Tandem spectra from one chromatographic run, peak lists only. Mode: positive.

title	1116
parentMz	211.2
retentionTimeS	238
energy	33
          m/z    Intensität
        149.1           100
        150.2             6
        151.1             5
        164.1             5
        165.0             6
        175.2             5
        177.9            33
        179.0            14
        182.0             4
        192.1            19
        193.0            49
        194.1            14
        195.9             4
        211.2             3

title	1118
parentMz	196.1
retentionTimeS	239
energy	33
          m/z    Intensität
        149.0             4
        150.0           100
        163.1             8
        163.8            20

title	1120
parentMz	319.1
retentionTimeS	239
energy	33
          m/z    Intensität
        226.2            14
        231.3            15
        250.8            11
        252.9            11
        255.1            13
        262.0            16
        272.3            18
        273.4            36
        274.6            10
        283.1            15
        285.9            21
        287.1            31
        288.1            15
        296.8            13
        300.3            77
        301.2           100
        302.3            26
        303.8            14

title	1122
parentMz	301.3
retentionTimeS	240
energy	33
          m/z    Intensität
        133.0            84
        133.9           100
        270.1             4
        271.1             9

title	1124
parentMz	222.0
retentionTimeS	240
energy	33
          m/z    Intensität
        163.0            13
        165.2            16
        175.1            23
        176.2            11
        177.0            13
        178.1            30
        179.1            21
        187.1            10
        189.0            24
        190.0            26
        191.1            15
        193.3            33
        194.2            20
        195.2            21
        203.0           100
        204.1            76
        205.1            22
        206.0            14

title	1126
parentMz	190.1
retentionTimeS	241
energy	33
          m/z    Intensität
        155.1             6
        172.9           100

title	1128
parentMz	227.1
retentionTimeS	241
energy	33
          m/z    Intensität
        180.1             4
        195.2           100
        209.0            73

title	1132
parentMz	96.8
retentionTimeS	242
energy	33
          m/z    Intensität
         54.9             1
         96.9           100

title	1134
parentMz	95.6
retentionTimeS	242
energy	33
          m/z    Intensität
         67.1             1
         95.8           100

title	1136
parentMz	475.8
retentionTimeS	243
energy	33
          m/z    Intensität
        216.2            29
        247.2            25
        313.4            29
        314.4            85
        356.4            28
        360.4            36
        394.6            47
        395.6            22
        412.5            21
        413.4            23
        428.9            81
        443.4            85
        445.4            54
        456.6            75
        457.6           100
        458.4            92
        459.4            74
        465.5            22

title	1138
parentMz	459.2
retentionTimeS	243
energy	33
          m/z    Intensität
        133.1             4
        135.0            17
        175.2            27
        193.0            46
        211.1           100
        231.1             3
        423.3            19
        441.2             8

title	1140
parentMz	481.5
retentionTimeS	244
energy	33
          m/z    Intensität
        395.4            12
        419.3             4
        437.4           100
        438.4            19

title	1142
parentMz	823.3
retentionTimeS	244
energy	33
          m/z    Intensität
        506.3            12
        538.4            50
        611.4             7
        627.4            41
        628.5            23
        643.4            15
        659.3           100
        660.4            50
        661.4             9
        668.5             8
        699.7             6
        700.3            16
        773.4            16
        789.4            11
        790.5             7
        791.4            28
        804.7            12
        805.4            46

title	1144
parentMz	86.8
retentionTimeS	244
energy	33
          m/z    Intensität
         58.0             1
         59.0             1
         68.0             1
         69.0             1
         86.8           100

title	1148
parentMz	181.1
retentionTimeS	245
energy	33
          m/z    Intensität
        131.9             5
        133.0            52
        134.0            87
        134.9            20
        162.9           100

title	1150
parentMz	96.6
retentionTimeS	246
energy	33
          m/z    Intensität
         95.9           100
         96.9            84

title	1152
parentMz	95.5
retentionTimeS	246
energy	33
          m/z    Intensität
         94.8            80
         95.9           100

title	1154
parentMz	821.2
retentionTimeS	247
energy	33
          m/z    Intensität
        303.2             6
        583.4             6
        627.4            47
        641.4            24
        659.3           100
        789.4             7
        803.4            32

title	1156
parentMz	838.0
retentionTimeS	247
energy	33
          m/z    Intensität
        643.5            23
        651.7            21
        653.8            58
        657.0            17
        657.7            14
        674.4            14
        675.3           100
        676.6            48
        713.6            13
        714.5            52
        755.3            17
        791.4            15
        804.5            40
        805.4            49
        806.8            15
        818.5            28
        819.5           100
        820.6            34

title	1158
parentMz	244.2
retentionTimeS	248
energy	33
          m/z    Intensität
        227.0           100

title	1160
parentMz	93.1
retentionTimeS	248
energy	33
          m/z    Intensität
         60.8             3
         64.0             1
         93.0           100

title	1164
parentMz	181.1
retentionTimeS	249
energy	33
          m/z    Intensität
        132.2             6
        133.1            80
        134.0           100
        135.0            24
        148.9             4
        162.1             7
        163.1            52

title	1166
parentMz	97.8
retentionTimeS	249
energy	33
          m/z    Intensität
         54.9             2
         68.9             2
         97.9           100

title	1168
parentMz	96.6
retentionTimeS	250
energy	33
          m/z    Intensität
         95.9           100
         96.9            70

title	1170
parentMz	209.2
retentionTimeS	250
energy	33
          m/z    Intensität
        108.9            30
        123.0             6
        135.0            13
        153.1            10
        173.0             7
        191.1           100

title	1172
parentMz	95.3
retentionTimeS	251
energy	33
          m/z    Intensität
         93.9            75
         94.9           100

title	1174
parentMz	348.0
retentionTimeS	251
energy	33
          m/z    Intensität
        209.1            10
        227.0             3
        313.0            14
        331.0           100

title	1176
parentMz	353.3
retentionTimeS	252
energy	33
          m/z    Intensität
        205.3             6
        249.0            65
        250.2             8
        267.2            13
        309.1           100
        310.3            14
        335.1             5

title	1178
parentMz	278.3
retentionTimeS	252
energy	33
          m/z    Intensität
         90.9            14
        104.9            13
        117.0            17
        155.1            10
        191.1            10
        233.1           100
        234.1            19

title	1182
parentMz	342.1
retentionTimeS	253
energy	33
          m/z    Intensität
        325.2           100

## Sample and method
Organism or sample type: Nicotiana tabacum
Sample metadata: method: LC-MS positive ion mode, Thermo LTQ; material: leaf; strain: White Burley
Study: M-CMV infected Nicotiana tabacum
Accession: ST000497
